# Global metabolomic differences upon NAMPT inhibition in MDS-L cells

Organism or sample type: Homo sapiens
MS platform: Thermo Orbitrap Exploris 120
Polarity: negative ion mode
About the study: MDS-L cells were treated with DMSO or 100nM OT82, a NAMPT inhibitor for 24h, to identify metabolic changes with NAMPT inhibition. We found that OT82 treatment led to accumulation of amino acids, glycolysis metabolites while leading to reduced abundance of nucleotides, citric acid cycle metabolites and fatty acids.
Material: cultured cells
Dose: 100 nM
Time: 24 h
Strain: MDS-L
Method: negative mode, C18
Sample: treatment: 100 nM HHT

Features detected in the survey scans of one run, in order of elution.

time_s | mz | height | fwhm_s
71 | 176.970 | 7.3e4 | 26
71 | 82.030 | 3.8e4 | 54
71 | 125.036 | 2.9e4 | 27
71 | 176.950 | 6.6e4 | 30
72 | 68.014 | 1.5e5 | 15
72 | 97.041 | 8.1e4 | 2
72 | 65.015 | 5.1e4 | 48
72 | 92.025 | 4.4e4 | 48
72 | 136.052 | 2.8e4 | 24
72 | 121.030 | 9.3e4 | 1
72 | 162.056 | 3.4e4 | 56
72 | 143.035 | 3.1e4 | 4
73 | 174.947 | 2.9e4 | 34
73 | 124.040 | 8.9e4 | 3
74 | 74.025 | 1.7e5 | 3
74 | 120.032 | 1.1e5 | 8
74 | 72.993 | 4.9e4 | 42
75 | 96.009 | 3.3e4 | 48
75 | 109.041 | 5.7e4 | 2
75 | 97.041 | 8.2e4 | 4
75 | 178.966 | 2.8e4 | 11
76 | 124.040 | 8.3e4 | 2
77 | 74.025 | 1.7e5 | 4
77 | 84.991 | 1.4e5 | 2
77 | 99.020 | 5.9e4 | 59
77 | 143.035 | 3.0e4 | 2
77 | 109.041 | 6.3e4 | 4
78 | 84.991 | 1.2e5 | 3
78 | 121.030 | 1.1e5 | 7
78 | 124.040 | 9.1e4 | 4
78 | 143.035 | 3.2e4 | 1
78 | 115.051 | 1.1e5 | 28
78 | 102.957 | 9.2e4 | 4
78 | 69.009 | 6.0e4 | 19
78 | 86.025 | 1.0e5 | 49
78 | 97.041 | 8.2e4 | 9
78 | 94.981 | 8.0e4 | 2
79 | 92.928 | 9.5e4 | 3
79 | 188.972 | 8.6e4 | 2
79 | 146.962 | 2.8e4 | 3
80 | 120.032 | 1.1e5 | 6
80 | 118.016 | 3.4e4 | 6
80 | 127.040 | 3.2e4 | 10
81 | 143.035 | 2.9e4 | 4
81 | 109.041 | 5.7e4 | 3
82 | 188.972 | 8.8e4 | 4
82 | 92.928 | 9.8e4 | 9
82 | 126.905 | 8.0e4 | 39
82 | 121.030 | 1.0e5 | 1
82 | 115.040 | 9.0e4 | 36
82 | 85.004 | 8.1e4 | 41
82 | 124.040 | 8.0e4 | 2
82 | 113.024 | 6.9e4 | 5
83 | 68.014 | 1.3e5 | 12
83 | 98.025 | 3.0e5 | 61
83 | 74.025 | 1.8e5 | 5
83 | 94.030 | 3.3e4 | 14
83 | 312.823 | 1.1e5 | 53
83 | 94.981 | 9.0e4 | 4
83 | 128.961 | 4.5e4 | 39
84 | 75.009 | 2.0e5 | 9
84 | 113.036 | 7.7e4 | 33
84 | 118.016 | 3.1e4 | 3
84 | 96.960 | 1.3e5 | 11
84 | 102.957 | 9.3e4 | 7
84 | 124.040 | 8.7e4 | 4
84 | 143.035 | 3.3e4 | 4
85 | 121.030 | 1.0e5 | 2
85 | 74.025 | 1.8e5 | 3
85 | 103.004 | 7.4e4 | 18
85 | 117.019 | 7.0e4 | 44
85 | 115.051 | 1.2e5 | 27
85 | 113.024 | 7.6e4 | 1
85 | 109.041 | 6.0e4 | 7
87 | 97.041 | 6.8e4 | 5
87 | 120.032 | 1.1e5 | 4
87 | 115.040 | 8.1e4 | 3
87 | 121.030 | 1.1e5 | 4
87 | 311.981 | 3.3e4 | 55
88 | 74.025 | 1.8e5 | 2
88 | 78.959 | 8.0e4 | 12
88 | 132.924 | 4.9e4 | 48
88 | 178.966 | 2.9e4 | 5
89 | 94.981 | 8.6e4 | 18
89 | 147.959 | 1.6e5 | 14
89 | 124.040 | 8.2e4 | 3
90 | 84.991 | 1.0e5 | 1
90 | 115.040 | 7.7e4 | 4
90 | 257.925 | 2.9e4 | 24
91 | 124.040 | 9.1e4 | 2
91 | 75.009 | 1.7e5 | 9
91 | 97.041 | 6.6e4 | 2
92 | 87.009 | 9.0e4 | 33
92 | 92.928 | 8.4e4 | 2
92 | 109.041 | 6.2e4 | 3
93 | 121.030 | 1.1e5 | 5
93 | 271.940 | 3.5e4 | 31
93 | 113.024 | 7.7e4 | 12
93 | 97.041 | 7.0e4 | 10
94 | 84.991 | 9.9e4 | 2
96 | 115.040 | 7.8e4 | 5
96 | 96.960 | 8.4e4 | 2
96 | 143.916 | 3.6e4 | 36
97 | 121.030 | 1.0e5 | 1
97 | 92.928 | 1.0e5 | 8
97 | 124.040 | 8.4e4 | 6
97 | 143.035 | 3.2e4 | 9
98 | 117.021 | 3.0e4 | 55
98 | 96.960 | 7.2e4 | 15
98 | 113.024 | 7.0e4 | 2
99 | 116.973 | 1.4e5 | 8
99 | 84.991 | 9.3e4 | 4
99 | 124.040 | 8.0e4 | 1
99 | 103.004 | 7.0e4 | 16
100 | 176.950 | 6.7e4 | 10
100 | 74.025 | 1.8e5 | 29
100 | 102.020 | 3.9e4 | 49
100 | 121.030 | 1.1e5 | 4
101 | 92.928 | 8.2e4 | 5
101 | 75.009 | 1.8e5 | 9
101 | 116.035 | 6.5e4 | 47
101 | 84.991 | 1.1e5 | 6
102 | 68.014 | 1.4e5 | 11
102 | 86.025 | 8.9e4 | 7
102 | 88.004 | 3.4e4 | 48
103 | 97.041 | 6.8e4 | 6
103 | 95.025 | 6.0e4 | 15
103 | 282.084 | 6.0e4 | 1
103 | 208.940 | 2.9e4 | 9
103 | 113.036 | 6.9e4 | 25
103 | 266.089 | 2.0e5 | 1
103 | 245.103 | 1.1e5 | 1
103 | 199.007 | 4.5e4 | 1
104 | 182.046 | 4.6e4 | 1
104 | 289.946 | 4.0e4 | 8
104 | 178.966 | 3.5e4 | 19
104 | 177.968 | 2.7e5 | 50
104 | 134.047 | 1.8e5 | 1
104 | 302.066 | 1.2e5 | 1
104 | 312.095 | 1.0e5 | 1
104 | 326.111 | 7.9e4 | 1
104 | 303.961 | 5.5e4 | 8
104 | 236.977 | 4.7e4 | 50
104 | 304.063 | 3.5e4 | 1
104 | 162.934 | 2.9e4 | 15
104 | 277.060 | 2.9e5 | 1
104 | 287.089 | 1.7e5 | 1
104 | 229.108 | 1.1e5 | 2
104 | 279.057 | 9.3e4 | 1
104 | 301.104 | 8.3e4 | 2
104 | 223.020 | 3.8e4 | 7
104 | 186.114 | 3.7e4 | 1
104 | 125.036 | 3.1e4 | 11
105 | 296.100 | 1.6e5 | 1
105 | 310.116 | 1.4e5 | 1
105 | 247.119 | 1.4e5 | 1
105 | 286.071 | 1.0e5 | 1
105 | 303.556 | 6.8e4 | 1
105 | 137.024 | 5.2e4 | 1
105 | 209.004 | 4.1e4 | 6
105 | 194.989 | 3.1e4 | 5
105 | 273.098 | 1.4e5 | 2
105 | 207.942 | 7.4e4 | 19
105 | 288.948 | 3.6e4 | 11
105 | 163.040 | 3.4e4 | 2
105 | 285.098 | 3.1e4 | 4
105 | 375.166 | 1.0e5 | 1
105 | 151.043 | 6.4e4 | 2
105 | 271.070 | 5.5e4 | 1
105 | 179.035 | 4.7e4 | 1
105 | 85.030 | 2.2e5 | 1
105 | 187.009 | 7.0e4 | 4
105 | 129.976 | 4.9e4 | 8
106 | 220.960 | 2.3e5 | 49
106 | 135.045 | 8.3e4 | 3
106 | 221.958 | 2.3e5 | 48
106 | 176.970 | 9.6e4 | 23
106 | 222.956 | 9.2e4 | 50
106 | 206.944 | 6.5e4 | 26
106 | 130.965 | 6.2e4 | 49
106 | 238.913 | 4.4e4 | 9
106 | 189.113 | 3.0e4 | 1
106 | 132.960 | 2.9e4 | 10
106 | 151.076 | 4.3e4 | 1
106 | 311.067 | 3.9e4 | 1
106 | 200.129 | 3.7e4 | 1
107 | 174.955 | 1.8e5 | 49
107 | 389.182 | 1.6e5 | 1
107 | 207.012 | 1.0e5 | 1
107 | 176.950 | 7.9e4 | 8
107 | 160.939 | 7.3e4 | 18
107 | 182.010 | 5.4e4 | 1
107 | 172.994 | 3.8e4 | 4
107 | 137.036 | 2.9e4 | 9
107 | 106.041 | 1.1e5 | 5
107 | 231.124 | 8.6e4 | 2
107 | 109.041 | 7.5e4 | 12
107 | 163.953 | 5.9e4 | 31
107 | 256.155 | 5.4e4 | 1
107 | 371.059 | 5.0e4 | 1
107 | 341.124 | 3.5e4 | 1
107 | 125.024 | 3.5e4 | 4
107 | 140.035 | 3.3e4 | 34
107 | 91.030 | 3.3e4 | 9
107 | 157.087 | 1.8e5 | 2
107 | 165.056 | 1.2e5 | 2
107 | 74.007 | 9.5e4 | 1
107 | 171.048 | 8.1e4 | 5
107 | 273.171 | 7.4e4 | 2
107 | 183.005 | 6.0e4 | 1
107 | 365.118 | 6.0e4 | 1
107 | 369.156 | 5.7e4 | 2
107 | 413.182 | 5.3e4 | 3
107 | 241.996 | 4.7e4 | 1
107 | 203.129 | 4.4e4 | 3
107 | 399.166 | 4.2e4 | 4
107 | 441.177 | 4.1e4 | 1
107 | 325.129 | 3.8e4 | 3
107 | 128.961 | 3.7e4 | 4
107 | 397.150 | 2.9e4 | 1
107 | 159.103 | 2.9e5 | 1
107 | 403.197 | 2.6e5 | 1
107 | 287.150 | 2.4e5 | 2
107 | 271.166 | 2.2e5 | 2
107 | 183.103 | 1.4e5 | 3
107 | 285.182 | 1.4e5 | 2
107 | 261.138 | 1.1e5 | 1
107 | 124.040 | 1.1e5 | 16
107 | 255.124 | 9.3e4 | 4
107 | 122.025 | 8.8e4 | 58
107 | 225.161 | 6.3e4 | 2
107 | 342.088 | 6.0e4 | 1
107 | 383.171 | 5.4e4 | 2
107 | 411.166 | 4.7e4 | 2
107 | 517.229 | 4.4e4 | 1
107 | 425.182 | 4.2e4 | 2
107 | 207.066 | 3.2e4 | 2
107 | 501.234 | 2.8e4 | 2
108 | 573.177 | 1.1e5 | 2
108 | 633.125 | 8.1e4 | 1
108 | 244.985 | 7.2e4 | 1
108 | 397.187 | 5.4e4 | 4
108 | 427.197 | 5.1e4 | 3
108 | 469.208 | 4.6e4 | 2
108 | 345.192 | 4.5e4 | 3
108 | 429.177 | 4.2e4 | 2
108 | 311.127 | 3.7e4 | 2
108 | 209.155 | 3.4e4 | 2
108 | 323.150 | 3.4e4 | 2
108 | 293.107 | 3.2e4 | 1
108 | 499.219 | 3.2e4 | 2
108 | 459.187 | 3.1e4 | 3
108 | 317.030 | 3.1e4 | 1
108 | 227.129 | 2.1e5 | 4
108 | 275.150 | 1.9e5 | 2
108 | 269.140 | 1.5e5 | 4
108 | 218.986 | 1.1e5 | 1
108 | 239.129 | 1.1e5 | 3
108 | 99.009 | 5.8e4 | 30
108 | 231.160 | 5.3e4 | 3
108 | 382.129 | 4.9e4 | 1
108 | 287.186 | 4.6e4 | 3
108 | 483.223 | 3.5e4 | 1
108 | 411.202 | 3.3e4 | 3
108 | 439.197 | 3.2e4 | 3
108 | 257.139 | 3.4e5 | 2
108 | 384.250 | 3.2e5 | 2
108 | 401.241 | 2.7e5 | 2
108 | 236.096 | 2.3e5 | 2
108 | 273.134 | 1.9e5 | 5
108 | 398.266 | 1.8e5 | 1
108 | 456.181 | 1.7e5 | 2
108 | 355.110 | 1.5e5 | 2
108 | 247.072 | 1.4e5 | 1
108 | 283.155 | 1.2e5 | 4
108 | 234.064 | 1.2e5 | 2
108 | 285.171 | 1.1e5 | 2
108 | 319.133 | 1.1e5 | 2
108 | 201.026 | 1.1e5 | 7
108 | 113.024 | 1.0e5 | 20
108 | 323.090 | 1.0e5 | 3
108 | 483.152 | 9.8e4 | 1
108 | 381.132 | 6.2e4 | 4
108 | 359.208 | 6.2e4 | 3
108 | 277.123 | 5.9e4 | 2
108 | 357.107 | 5.7e4 | 1
108 | 205.072 | 5.1e4 | 1
108 | 325.087 | 5.0e4 | 2
108 | 193.090 | 4.8e4 | 3
108 | 413.218 | 4.7e4 | 5
108 | 471.224 | 4.6e4 | 2
108 | 457.208 | 3.8e4 | 2
108 | 350.109 | 3.4e4 | 3
108 | 249.078 | 4.0e5 | 2
108 | 287.114 | 2.2e5 | 5
108 | 245.139 | 2.2e5 | 2
108 | 569.265 | 2.0e5 | 2
108 | 519.149 | 1.2e5 | 2
108 | 262.976 | 7.9e4 | 8
108 | 443.229 | 5.0e4 | 3
108 | 391.161 | 4.5e4 | 2
108 | 383.207 | 4.3e4 | 2
108 | 237.113 | 4.3e4 | 3
108 | 337.106 | 4.1e4 | 3
108 | 545.260 | 3.8e4 | 1
108 | 369.132 | 3.7e4 | 1
108 | 309.111 | 3.2e4 | 2
109 | 514.325 | 3.3e5 | 2
109 | 173.118 | 3.2e5 | 3
109 | 268.983 | 2.7e5 | 1
109 | 345.155 | 2.6e5 | 6
109 | 301.166 | 2.4e5 | 2
109 | 600.390 | 2.2e5 | 2
109 | 497.335 | 1.6e5 | 2
109 | 511.350 | 1.4e5 | 1
109 | 312.973 | 1.3e5 | 1
109 | 627.409 | 1.0e5 | 1
109 | 289.166 | 1.0e5 | 2
109 | 217.108 | 8.1e4 | 3
109 | 301.202 | 7.1e4 | 2
109 | 624.434 | 7.1e4 | 1
109 | 602.387 | 5.9e4 | 2
109 | 258.171 | 5.7e4 | 2
109 | 369.192 | 5.6e4 | 4
109 | 682.349 | 5.4e4 | 1
109 | 217.072 | 4.5e4 | 3
109 | 163.025 | 4.4e4 | 1
109 | 273.127 | 2.3e5 | 2
109 | 303.145 | 1.6e5 | 4
109 | 207.051 | 8.7e4 | 19
109 | 180.056 | 8.2e4 | 2
109 | 207.103 | 5.7e4 | 2
109 | 193.087 | 5.1e4 | 2
109 | 415.234 | 4.7e4 | 2
109 | 285.134 | 3.7e5 | 2
109 | 279.127 | 1.6e5 | 2
109 | 289.129 | 1.4e5 | 6
109 | 262.096 | 1.1e5 | 2
109 | 162.046 | 8.7e4 | 2
109 | 389.145 | 7.8e4 | 5
109 | 327.181 | 7.7e4 | 5
109 | 281.143 | 6.1e4 | 2
110 | 115.077 | 3.3e5 | 2
110 | 349.056 | 2.0e5 | 2
110 | 365.137 | 1.6e5 | 3
110 | 389.218 | 1.2e5 | 2
110 | 269.103 | 8.4e4 | 3
110 | 243.087 | 8.0e4 | 7
110 | 448.307 | 7.9e4 | 1
110 | 213.077 | 6.2e4 | 10
110 | 344.979 | 5.5e4 | 2
110 | 225.062 | 5.1e4 | 2
110 | 157.051 | 4.3e4 | 4
110 | 329.161 | 3.8e5 | 4
110 | 257.103 | 3.5e5 | 4
110 | 101.024 | 3.5e5 | 71
110 | 353.032 | 2.6e5 | 4
110 | 87.009 | 1.9e5 | 5
110 | 157.069 | 1.5e5 | 4
110 | 319.140 | 1.4e5 | 4
110 | 249.153 | 1.2e5 | 2
110 | 343.125 | 9.2e4 | 5
110 | 379.153 | 8.5e4 | 3
110 | 321.111 | 8.1e4 | 2
110 | 131.035 | 7.7e4 | 27
110 | 211.061 | 6.6e4 | 3
110 | 128.005 | 6.0e4 | 17
110 | 114.020 | 5.3e4 | 49
110 | 259.082 | 5.2e4 | 2
110 | 128.961 | 5.1e4 | 2
110 | 302.099 | 5.1e4 | 4
110 | 392.156 | 5.0e4 | 3
110 | 227.074 | 4.4e4 | 2
110 | 355.212 | 4.4e4 | 3
110 | 245.176 | 4.3e4 | 2
110 | 405.177 | 4.1e4 | 4
110 | 393.132 | 4.1e4 | 1
110 | 117.056 | 3.8e4 | 12
110 | 499.292 | 3.0e4 | 1
110 | 175.080 | 3.0e5 | 4
110 | 271.119 | 3.0e5 | 5
110 | 377.022 | 1.8e5 | 4
110 | 93.001 | 1.3e5 | 6
110 | 307.095 | 1.1e5 | 3
110 | 199.098 | 7.7e4 | 9
110 | 195.103 | 7.3e4 | 5
110 | 305.124 | 6.8e4 | 5
110 | 325.148 | 6.8e4 | 3
110 | 381.048 | 6.4e4 | 5
110 | 345.119 | 6.0e4 | 2
110 | 573.292 | 5.4e4 | 1
110 | 159.030 | 5.0e4 | 10
110 | 313.148 | 4.9e4 | 2
110 | 341.002 | 3.8e4 | 2
110 | 185.082 | 2.3e5 | 5
110 | 283.111 | 1.8e5 | 1
110 | 375.166 | 1.7e5 | 6
110 | 343.176 | 1.4e5 | 6
110 | 363.060 | 1.2e5 | 4
110 | 377.181 | 1.0e5 | 4
